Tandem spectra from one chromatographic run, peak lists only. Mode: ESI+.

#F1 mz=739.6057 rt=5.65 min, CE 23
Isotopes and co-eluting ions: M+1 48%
89.9130;33%
119.0026;34%
131.0740;36%
141.8412;33%
157.9437;40%
158.9131;35%
184.0730;100%

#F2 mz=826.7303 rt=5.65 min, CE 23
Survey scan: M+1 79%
102.1276;100%
184.0736;7%

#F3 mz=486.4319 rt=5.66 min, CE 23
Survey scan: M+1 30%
68.4041;75%
101.5074;78%
102.5454;89%
124.2714;77%
135.3386;82%
146.4443;90%
190.9776;82%
380.6169;97%
429.2755;100%

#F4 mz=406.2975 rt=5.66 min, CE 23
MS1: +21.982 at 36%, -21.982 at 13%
96.0494;2%
186.1590;2%
201.9183;2%
211.2660;2%
323.2639;2%
406.2973;100%

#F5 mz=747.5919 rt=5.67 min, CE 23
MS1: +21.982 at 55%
161.1016;1%
184.0733;10%
201.0506;1%
255.0068;1%
272.2897;1%
407.2571;1%
475.9972;1%
488.5281;1%
542.2965;1%
564.4286;1%
688.4240;3%
747.5918;100%

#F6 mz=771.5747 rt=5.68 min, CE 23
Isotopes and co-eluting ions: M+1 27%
147.0802;13%
184.0733;31%
191.0298;13%
320.0227;15%
486.7989;15%
532.4822;15%
598.0441;14%
600.7070;16%
703.3787;27%
771.5850;100%

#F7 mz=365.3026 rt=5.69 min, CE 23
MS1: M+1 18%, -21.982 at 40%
111.1164;39%
133.1012;47%
147.1169;55%
159.1167;100%
239.7862;33%
255.2108;57%
285.9623;35%

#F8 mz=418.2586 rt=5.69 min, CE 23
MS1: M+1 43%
110.0532;84%
189.8963;100%
216.0925;87%

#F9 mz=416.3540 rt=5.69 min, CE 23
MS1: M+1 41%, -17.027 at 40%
61.9012;55%
202.0655;100%
263.7244;54%
416.3564;82%

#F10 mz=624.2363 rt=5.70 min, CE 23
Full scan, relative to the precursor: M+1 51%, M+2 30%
103.9584;98%
122.8388;86%
127.8656;98%
136.0544;89%
147.8188;82%
151.0283;88%
151.8859;91%
279.8621;88%
281.9561;83%
314.7781;86%
545.4792;100%
616.0181;94%

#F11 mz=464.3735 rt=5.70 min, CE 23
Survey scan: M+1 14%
62.9114;53%
63.9314;48%
103.9070;47%
113.9605;54%
134.8656;48%
202.0672;57%
229.9873;54%
391.2123;100%

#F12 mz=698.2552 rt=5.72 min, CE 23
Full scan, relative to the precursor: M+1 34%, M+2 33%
127.0302;20%
144.9964;15%
184.0735;100%
221.0845;40%
239.0949;33%
295.1033;46%
369.1205;39%
444.4398;16%
623.5515;16%
688.8734;15%

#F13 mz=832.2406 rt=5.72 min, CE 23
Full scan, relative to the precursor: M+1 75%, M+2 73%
117.0609;7%
138.0869;5%
168.0550;6%
184.0734;39%
221.0849;18%
239.0954;11%
281.0515;14%
299.0611;27%
355.0701;100%
359.0280;13%
378.0301;7%
415.0379;15%
429.0898;15%
503.1075;7%
506.4487;7%

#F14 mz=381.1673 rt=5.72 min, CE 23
381.1673;5%
381.2973;100%

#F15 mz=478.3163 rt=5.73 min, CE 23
114.0001;100%
143.0144;85%
227.0204;80%
243.0314;73%
287.6931;79%
338.7280;76%

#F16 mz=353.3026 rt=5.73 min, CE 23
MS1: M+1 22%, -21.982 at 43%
353.3025;100%

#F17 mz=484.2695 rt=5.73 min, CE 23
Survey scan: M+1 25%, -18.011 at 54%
56.9124;12%
89.0598;17%
133.0862;15%
194.1860;11%
210.8978;14%
408.1029;12%
428.2900;15%
467.3575;19%
484.2737;100%

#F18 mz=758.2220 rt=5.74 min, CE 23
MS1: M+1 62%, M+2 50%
102.1279;3%
145.1270;3%
149.0450;9%
167.0553;4%
184.0732;36%
221.0845;15%
223.2358;4%
224.1284;3%
225.0428;11%
239.0945;19%
281.0509;25%
295.1037;7%
299.0615;100%
341.0184;9%
355.0695;39%
359.0287;27%
415.0364;34%
429.0886;60%
430.0915;4%
503.1074;53%
758.2238;6%

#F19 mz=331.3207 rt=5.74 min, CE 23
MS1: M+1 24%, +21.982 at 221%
63.0703;77%
64.0586;100%
65.9373;81%
107.0297;87%
143.0525;90%

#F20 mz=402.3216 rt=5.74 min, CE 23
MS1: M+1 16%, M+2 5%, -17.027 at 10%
130.0210;17%
160.7992;20%
190.2306;19%
197.1218;19%
229.2700;21%
265.2513;21%
366.3249;28%
384.3340;100%

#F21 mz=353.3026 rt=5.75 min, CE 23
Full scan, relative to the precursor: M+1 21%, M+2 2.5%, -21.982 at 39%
50.8282;26%
53.1436;25%
57.5246;25%
82.3385;28%
88.5159;25%
90.4965;28%
91.0572;66%
107.4251;24%
118.5667;26%
125.7857;24%
136.4215;25%
159.3869;26%
160.6741;27%
175.2602;27%
285.0094;100%
353.3016;84%

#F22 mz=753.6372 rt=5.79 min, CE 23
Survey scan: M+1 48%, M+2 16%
117.0796;21%
137.9478;19%
184.0735;100%
448.2332;19%

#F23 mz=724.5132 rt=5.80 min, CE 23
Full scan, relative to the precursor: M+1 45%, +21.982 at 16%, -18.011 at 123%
184.0731;100%
230.1103;18%
462.1351;15%
499.9034;18%
559.0332;18%
578.6088;16%
692.4863;38%
707.4933;17%

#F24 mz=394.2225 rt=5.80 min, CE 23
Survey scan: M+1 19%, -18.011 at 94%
231.2445;100%
234.2018;87%

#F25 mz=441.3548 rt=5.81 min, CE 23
63.0866;2%
93.9522;2%
141.1156;2%
217.2567;2%
359.1196;2%
379.2989;2%
423.3267;3%
441.3552;100%

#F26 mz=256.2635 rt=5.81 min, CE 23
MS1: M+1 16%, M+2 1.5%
256.2633;100%

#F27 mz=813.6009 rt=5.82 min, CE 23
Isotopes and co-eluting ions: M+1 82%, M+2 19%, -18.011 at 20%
88.9786;32%
184.0735;100%
413.2704;36%
639.8325;34%
640.9296;34%

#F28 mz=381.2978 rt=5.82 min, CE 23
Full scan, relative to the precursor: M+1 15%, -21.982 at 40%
161.9076;2%
381.2973;100%

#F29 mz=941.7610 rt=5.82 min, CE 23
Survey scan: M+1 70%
100.1009;13%
104.9790;12%
117.0909;100%
175.1327;71%
233.1750;47%
291.2173;21%
294.0782;13%
349.2593;18%
423.1205;14%

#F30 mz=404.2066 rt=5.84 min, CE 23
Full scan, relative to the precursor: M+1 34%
65.5364;67%
68.7950;68%
84.1333;74%
91.6079;75%
93.3365;72%
114.7024;91%
173.6381;100%
193.3864;85%
241.5744;73%

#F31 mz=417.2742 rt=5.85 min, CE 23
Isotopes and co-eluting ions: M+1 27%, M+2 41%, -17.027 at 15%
70.9150;91%
195.0827;83%
201.8365;100%
269.7310;85%

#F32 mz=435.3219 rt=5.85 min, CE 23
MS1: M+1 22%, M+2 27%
80.9480;59%
202.0657;100%
205.7787;62%
219.2381;55%
420.8499;61%

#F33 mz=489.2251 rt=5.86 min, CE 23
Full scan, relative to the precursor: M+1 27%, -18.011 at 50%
73.9568;3%
88.9782;4%
377.1881;6%
383.9029;3%
400.9887;3%
418.9965;3%
433.2516;8%
489.2252;100%

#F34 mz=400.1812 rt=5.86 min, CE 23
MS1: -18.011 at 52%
110.9767;3%
116.1068;6%
134.1172;6%
194.1905;4%
321.1389;3%
339.7138;4%
400.1810;100%

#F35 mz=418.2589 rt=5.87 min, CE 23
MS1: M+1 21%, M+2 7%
69.9019;76%
69.9044;77%
71.9234;89%
249.7553;100%
365.3228;93%

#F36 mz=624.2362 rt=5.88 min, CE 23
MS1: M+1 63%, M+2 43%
70.1251;87%
78.8339;80%
80.5166;86%
97.2605;72%
103.5064;74%
103.5272;86%
114.4980;73%
239.0951;100%
302.1325;75%
369.1206;98%

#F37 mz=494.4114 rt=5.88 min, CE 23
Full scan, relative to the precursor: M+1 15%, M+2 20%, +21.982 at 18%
69.0837;4%
102.1157;3%
107.9435;4%
122.9850;3%
126.9962;3%
169.8085;4%
247.8115;3%
288.1298;3%
397.2733;54%
397.3035;6%
453.3360;100%

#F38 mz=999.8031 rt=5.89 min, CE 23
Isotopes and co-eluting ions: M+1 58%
117.0911;100%
175.1331;76%
301.0443;29%
346.1815;27%
584.4417;31%
653.2778;31%
887.1710;30%

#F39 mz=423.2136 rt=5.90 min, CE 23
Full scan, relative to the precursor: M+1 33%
79.0513;3%
85.8775;3%
89.0598;7%
96.8569;3%
142.9150;3%
187.0024;3%
206.0849;3%
384.9016;3%
423.2138;100%

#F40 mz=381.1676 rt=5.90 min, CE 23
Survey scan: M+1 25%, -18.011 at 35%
101.0132;3%
136.9867;2%
381.1671;100%

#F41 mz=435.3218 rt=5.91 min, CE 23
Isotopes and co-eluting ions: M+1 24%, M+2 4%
227.9927;100%
265.8150;91%
267.8498;85%
348.4078;89%
368.9887;84%
423.3357;89%

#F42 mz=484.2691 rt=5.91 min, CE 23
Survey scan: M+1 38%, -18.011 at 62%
61.8872;12%
62.9345;14%
77.0321;13%
77.0637;13%
128.8524;13%
133.0858;20%
162.1564;13%
323.2471;14%
442.2167;15%
467.3557;22%
484.2751;100%

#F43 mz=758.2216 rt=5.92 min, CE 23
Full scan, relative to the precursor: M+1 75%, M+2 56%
88.0923;4%
103.9247;4%
149.0452;17%
167.0557;8%
184.0733;88%
218.0269;4%
221.0848;18%
225.0432;11%
239.0950;21%
281.0511;43%
283.2331;5%
295.1033;7%
298.2301;4%
299.0617;100%
341.0184;18%
355.0696;53%
359.0289;39%
415.0368;51%
429.0889;69%
464.0003;5%
475.0028;5%
503.1071;78%
503.1526;5%
512.1849;4%
568.9822;5%
657.1373;5%
722.8613;5%
758.2271;9%

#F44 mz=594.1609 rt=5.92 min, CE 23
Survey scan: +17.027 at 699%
139.9327;51%
187.9393;62%
205.2108;62%
292.1037;59%
306.8063;57%
577.1357;100%

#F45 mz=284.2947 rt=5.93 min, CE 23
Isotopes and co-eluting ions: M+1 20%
284.2946;100%

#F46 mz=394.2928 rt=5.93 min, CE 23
57.0511;93%
58.1359;86%
89.5463;80%
97.1581;89%
255.4500;100%

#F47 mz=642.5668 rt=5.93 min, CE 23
67.9903;56%
84.9209;75%
106.9806;61%
135.8848;61%
191.1070;100%
201.0533;67%
214.0487;65%
248.2627;76%
317.8956;65%
377.1237;81%

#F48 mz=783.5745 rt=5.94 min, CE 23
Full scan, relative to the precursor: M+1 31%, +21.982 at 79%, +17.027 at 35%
106.9454;16%
148.0756;17%
184.0736;100%
235.7348;16%
311.2766;16%
393.1755;16%
393.2980;42%
413.2668;33%
593.3794;17%
733.3027;16%

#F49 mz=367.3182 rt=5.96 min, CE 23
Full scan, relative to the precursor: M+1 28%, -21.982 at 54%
367.3178;100%

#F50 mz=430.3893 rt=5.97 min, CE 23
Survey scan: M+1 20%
73.0467;19%
76.0657;18%
78.9371;16%
132.1391;15%
199.9684;16%
215.0584;17%
342.0170;28%
359.0286;32%
360.0292;100%
361.0269;36%
374.9649;18%

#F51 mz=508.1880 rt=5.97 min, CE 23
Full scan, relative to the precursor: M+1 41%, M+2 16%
81.0185;45%
144.9009;39%
148.1594;45%
237.0790;100%
354.3732;49%

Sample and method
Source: Homo sapiens
Instrument: Thermo Orbitrap Exploris 240
Preparation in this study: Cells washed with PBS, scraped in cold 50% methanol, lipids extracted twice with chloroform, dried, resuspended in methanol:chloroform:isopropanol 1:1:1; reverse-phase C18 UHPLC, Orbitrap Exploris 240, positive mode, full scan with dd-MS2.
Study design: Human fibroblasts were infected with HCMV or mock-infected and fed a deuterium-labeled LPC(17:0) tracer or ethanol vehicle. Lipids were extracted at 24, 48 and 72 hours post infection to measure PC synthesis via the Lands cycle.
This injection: strain: HFF-hTERT fibroblasts; material: cultured fibroblast cells; time: 24 hours post infection; treatment: HCMV infection (TB40/E-GFP)
Dataset: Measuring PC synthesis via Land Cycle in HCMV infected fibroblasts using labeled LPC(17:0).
